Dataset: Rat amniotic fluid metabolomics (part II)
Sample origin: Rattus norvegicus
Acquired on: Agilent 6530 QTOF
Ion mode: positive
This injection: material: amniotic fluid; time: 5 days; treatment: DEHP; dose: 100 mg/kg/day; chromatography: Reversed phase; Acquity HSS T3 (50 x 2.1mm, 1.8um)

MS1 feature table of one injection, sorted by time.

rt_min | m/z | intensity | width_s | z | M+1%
2.48 | 584.146 | 3.4e3 | 6 | 1 | 45
2.48 | 370.082 | 2.1e3 | 7 | - | -
2.48 | 946.251 | 1.9e3 | 6 | - | -
2.49 | 484.594 | 1.9e3 | 7 | 2 | 56
2.50 | 298.079 | 3.7e3 | 6 | - | -
2.50 | 320.062 | 6.4e3 | 6 | - | -
2.51 | 237.052 | 3.8e3 | 4 | - | -
2.53 | 166.977 | 4.4e3 | 5 | - | -
2.54 | 172.942 | 8.3e3 | 5 | - | -
2.54 | 221.055 | 2.3e3 | 3 | - | -
2.56 | 305.056 | 3.0e3 | 2 | - | -
2.61 | 175.114 | 1.9e3 | 3 | - | -
2.62 | 86.093 | 7.2e3 | 2 | - | -
2.62 | 97.967 | 3.2e3 | 3 | - | -
2.62 | 142.962 | 3.1e3 | 3 | - | -
2.63 | 305.084 | 4.8e3 | 3 | - | -
2.63 | 100.072 | 2.0e3 | 3 | - | -
2.64 | 118.082 | 5.3e3 | 3 | - | -
2.64 | 194.113 | 4.2e3 | 3 | - | -
2.64 | 128.066 | 2.1e3 | 4 | - | -
2.65 | 202.140 | 3.5e3 | 6 | 1 | 21
2.65 | 178.118 | 2.2e3 | 3 | - | -
2.65 | 130.086 | 1.8e3 | 10 | - | -
2.66 | 182.984 | 4.9e3 | 40 | - | -
2.66 | 116.070 | 2.8e3 | 109 | - | -
2.68 | 143.035 | 1.9e3 | 20 | - | -
2.69 | 195.112 | 2.0e3 | 4 | - | -
2.70 | 118.086 | 5.7e3 | 87 | 1 | 8
2.70 | 129.978 | 1.9e3 | 7 | - | -
2.71 | 158.116 | 3.5e3 | 7 | 1 | 20
2.71 | 143.996 | 2.2e3 | 23 | - | -
2.71 | 178.121 | 2.1e3 | 22 | - | -
2.73 | 141.026 | 1.9e3 | 3 | - | -
2.74 | 127.049 | 7.6e3 | 8 | - | -
2.74 | 161.539 | 4.4e3 | 9 | - | -
2.74 | 140.068 | 2.6e3 | 18 | - | -
2.75 | 147.111 | 2.0e3 | 13 | - | -
2.75 | 254.137 | 2.3e3 | 6 | - | -
2.75 | 168.066 | 2.0e3 | 7 | - | -
2.76 | 211.105 | 2.5e3 | 7 | - | -
2.77 | 157.083 | 3.8e3 | 7 | - | -
2.77 | 72.081 | 3.6e3 | 52 | - | -
2.79 | 227.656 | 5.9e3 | 15 | - | -
2.79 | 211.107 | 2.5e3 | 9 | - | -
2.81 | 169.095 | 6.0e3 | 8 | 1 | 10
2.81 | 199.107 | 4.8e3 | 8 | - | -
2.82 | 147.111 | 2.0e3 | 18 | - | -
2.85 | 328.140 | 6.7e3 | 8 | 1 | 19
2.85 | 158.003 | 5.0e3 | 23 | - | -
2.85 | 130.005 | 1.8e3 | 7 | - | -
2.86 | 132.004 | 3.0e3 | 41 | - | -
2.87 | 203.041 | 2.0e3 | 4 | - | -
2.88 | 97.971 | 3.0e3 | 25 | - | -
2.90 | 267.079 | 2.2e3 | 4 | - | -
2.90 | 142.966 | 3.6e3 | 62 | - | -
2.90 | 189.124 | 1.9e3 | 9 | - | -
2.91 | 61.010 | 2.3e3 | 10 | - | -
2.91 | 191.079 | 2.1e3 | 7 | - | -
2.93 | 129.978 | 2.1e3 | 8 | - | -
2.94 | 187.040 | 6.8e3 | 6 | - | -
2.94 | 249.011 | 2.0e3 | 3 | - | -
2.94 | 98.517 | 1.8e3 | 5 | - | -
2.96 | 211.563 | 2.3e3 | 4 | - | -
2.97 | 326.148 | 2.1e3 | 8 | - | -
3.00 | 188.568 | 2.4e3 | 5 | - | -
3.00 | 151.044 | 1.8e3 | 8 | - | -
3.00 | 283.123 | 6.0e3 | 6 | 1 | 17
3.00 | 158.009 | 4.5e3 | 4 | - | -
3.00 | 145.041 | 1.8e3 | 3 | - | -
3.04 | 129.979 | 1.9e3 | 2 | - | -
3.05 | 170.987 | 1.8e3 | 13 | - | -
3.05 | 171.063 | 4.8e3 | 6 | - | -
3.05 | 227.103 | 2.0e3 | 4 | - | -
3.10 | 200.072 | 7.1e3 | 7 | 1 | 11
3.11 | 158.003 | 4.2e3 | 15 | - | -
3.11 | 419.183 | 2.6e3 | 6 | - | -
3.12 | 240.095 | 2.5e3 | 3 | 2 | 25
3.13 | 100.112 | 2.4e3 | 6 | - | -
3.15 | 146.117 | 7.8e3 | 6 | - | -
3.15 | 158.031 | 3.3e3 | 13 | - | -
3.21 | 178.122 | 1.9e3 | 49 | - | -
3.22 | 142.060 | 2.2e3 | 6 | - | -
3.23 | 520.176 | 3.7e3 | 9 | 1 | 28
3.23 | 155.117 | 1.9e3 | 7 | - | -
3.25 | 130.538 | 3.3e3 | 13 | - | -
3.25 | 367.620 | 2.1e3 | 14 | 2 | 44
3.26 | 734.233 | 4.5e3 | 13 | 1 | 39
3.26 | 315.063 | 4.0e3 | 13 | - | -
3.26 | 184.097 | 3.1e3 | 9 | - | -
3.26 | 134.061 | 2.7e3 | 5 | - | -
3.26 | 740.249 | 2.7e3 | 13 | 1 | 32
3.26 | 274.038 | 2.2e3 | 13 | - | -
3.27 | 90.055 | 8.4e3 | 8 | 1 | 7
3.27 | 493.148 | 8.2e3 | 4 | 1 | 28
3.27 | 499.158 | 7.0e3 | 13 | 1 | 25
3.27 | 111.526 | 5.6e3 | 15 | - | -
3.27 | 492.141 | 5.6e3 | 4 | - | -
3.27 | 264.083 | 5.2e3 | 16 | - | -
3.27 | 120.531 | 4.5e3 | 15 | - | -
3.27 | 696.286 | 4.5e3 | 5 | 1 | 32
3.27 | 290.083 | 4.3e3 | 12 | 1 | 19
3.27 | 319.037 | 3.9e3 | 12 | 1 | 28
3.27 | 158.034 | 3.4e3 | 3 | - | -
3.27 | 247.080 | 3.3e3 | 5 | 2 | 34
3.27 | 481.171 | 3.3e3 | 8 | - | -
3.27 | 241.089 | 2.8e3 | 5 | - | -
3.27 | 131.533 | 2.7e3 | 15 | - | -
3.27 | 151.047 | 2.6e3 | 15 | - | -
3.27 | 718.266 | 2.4e3 | 13 | 1 | 42
3.28 | 384.115 | 9.4e3 | 8 | 1 | 18
3.28 | 299.091 | 7.0e3 | 17 | 1 | 21
3.28 | 142.062 | 2.3e3 | 9 | - | -
3.28 | 115.539 | 2.0e3 | 12 | - | -
3.28 | 385.118 | 1.9e3 | 4 | - | -
3.29 | 314.057 | 1.8e3 | 9 | - | -
3.30 | 359.190 | 2.7e3 | 15 | - | -
3.30 | 151.044 | 2.1e3 | 3 | - | -
3.32 | 128.070 | 2.0e3 | 60 | - | -
3.33 | 301.068 | 4.5e3 | 6 | - | -
3.33 | 182.080 | 2.2e3 | 4 | - | -
3.35 | 194.068 | 1.9e3 | 5 | - | -
3.35 | 279.133 | 3.1e3 | 13 | 1 | 22
3.38 | 158.004 | 5.2e3 | 111 | - | -
3.39 | 126.982 | 5.6e3 | 21 | - | -
3.39 | 143.999 | 1.9e3 | 4 | - | -
3.40 | 132.004 | 3.3e3 | 16 | - | -
3.40 | 219.055 | 3.6e3 | 6 | - | -
3.40 | 59.050 | 2.1e3 | 6 | - | -
3.41 | 129.979 | 2.3e3 | 13 | - | -
3.43 | 147.114 | 2.5e3 | 11 | - | -
3.45 | 100.113 | 4.9e3 | 6 | - | -
3.45 | 193.095 | 2.4e3 | 6 | - | -
3.45 | 143.996 | 2.3e3 | 16 | - | -
3.49 | 61.008 | 2.9e3 | 3 | - | -
3.49 | 203.028 | 2.4e3 | 4 | - | -
3.50 | 175.117 | 2.1e3 | 6 | - | -
3.50 | 278.057 | 3.6e3 | 5 | - | -
3.53 | 256.076 | 3.9e3 | 6 | 1 | 21
3.53 | 122.027 | 1.9e3 | 4 | - | -
3.54 | 249.064 | 1.8e3 | 6 | - | -
3.55 | 195.122 | 2.1e3 | 7 | - | -
3.55 | 161.086 | 6.6e3 | 7 | - | -
3.55 | 431.170 | 5.5e3 | 7 | - | -
3.55 | 197.129 | 5.2e3 | 6 | 1 | 16
3.56 | 289.050 | 7.7e3 | 7 | - | -
3.56 | 130.066 | 6.1e3 | 8 | - | -
3.56 | 147.060 | 5.6e3 | 7 | - | -
3.56 | 291.046 | 3.5e3 | 7 | 1 | 22
3.56 | 654.218 | 2.9e3 | 4 | - | -
3.56 | 247.128 | 2.2e3 | 16 | - | -
3.56 | 147.110 | 1.9e3 | 11 | - | -
3.57 | 413.179 | 1.0e4 | 5 | 1 | 32
3.57 | 132.092 | 9.8e3 | 3 | - | -
3.57 | 653.218 | 6.8e3 | 6 | 1 | 42
3.57 | 447.137 | 3.6e3 | 7 | 1 | 42
3.57 | 131.065 | 3.4e3 | 7 | - | -
3.57 | 143.070 | 3.1e3 | 6 | - | -
3.57 | 196.097 | 2.4e3 | 7 | - | -
3.58 | 243.053 | 5.2e3 | 7 | - | -
3.58 | 133.081 | 4.4e3 | 6 | - | -
3.58 | 651.224 | 4.2e3 | 6 | 1 | 58
3.58 | 160.090 | 2.8e3 | 8 | - | -
3.58 | 145.077 | 2.5e3 | 4 | - | -
3.58 | 170.061 | 1.9e3 | 7 | - | -
3.59 | 144.080 | 5.2e3 | 6 | - | -
3.59 | 433.165 | 5.2e3 | 7 | 1 | 29
3.59 | 230.078 | 3.8e3 | 4 | - | -
3.59 | 245.050 | 2.5e3 | 8 | - | -
3.60 | 129.979 | 2.0e3 | 3 | - | -
3.63 | 312.131 | 6.1e3 | 9 | - | -
3.64 | 132.102 | 9.2e3 | 93 | - | -
3.64 | 334.113 | 8.9e3 | 4 | 1 | 17
3.65 | 126.984 | 5.2e3 | 12 | - | -
3.66 | 143.997 | 2.5e3 | 6 | - | -
3.69 | 97.970 | 2.9e3 | 101 | - | -
3.69 | 139.178 | 2.1e3 | 6 | - | -
3.71 | 98.537 | 4.6e3 | 5 | - | -
3.71 | 367.151 | 1.9e3 | 6 | - | -
3.72 | 181.084 | 2.3e3 | 5 | - | -
3.74 | 197.129 | 2.6e3 | 5 | - | -
3.75 | 215.096 | 1.0e4 | 5 | 1 | 19
3.76 | 107.541 | 2.4e3 | 6 | - | -
3.77 | 219.054 | 8.5e3 | 5 | 1 | 11
3.77 | 59.050 | 5.0e3 | 5 | 1 | 8
3.78 | 143.997 | 2.3e3 | 7 | - | -
3.79 | 142.966 | 3.6e3 | 87 | - | -
3.81 | 111.010 | 2.2e3 | 10 | - | -
3.82 | 132.004 | 3.5e3 | 68 | - | -
3.82 | 131.524 | 2.1e3 | 5 | - | -
3.83 | 127.034 | 2.0e3 | 6 | - | -
3.85 | 461.213 | 4.0e3 | 3 | 1 | 28
3.85 | 130.003 | 2.1e3 | 15 | - | -
3.88 | 376.196 | 3.5e3 | 5 | 1 | 25
3.88 | 185.128 | 2.6e3 | 7 | - | -
3.88 | 184.997 | 1.9e3 | 4 | - | -
3.89 | 207.108 | 7.7e3 | 6 | - | -
3.89 | 272.137 | 1.9e3 | 9 | - | -
3.90 | 153.139 | 3.2e3 | 4 | 1 | 12
3.90 | 129.979 | 2.7e3 | 22 | - | -
3.92 | 143.999 | 2.2e3 | 6 | - | -
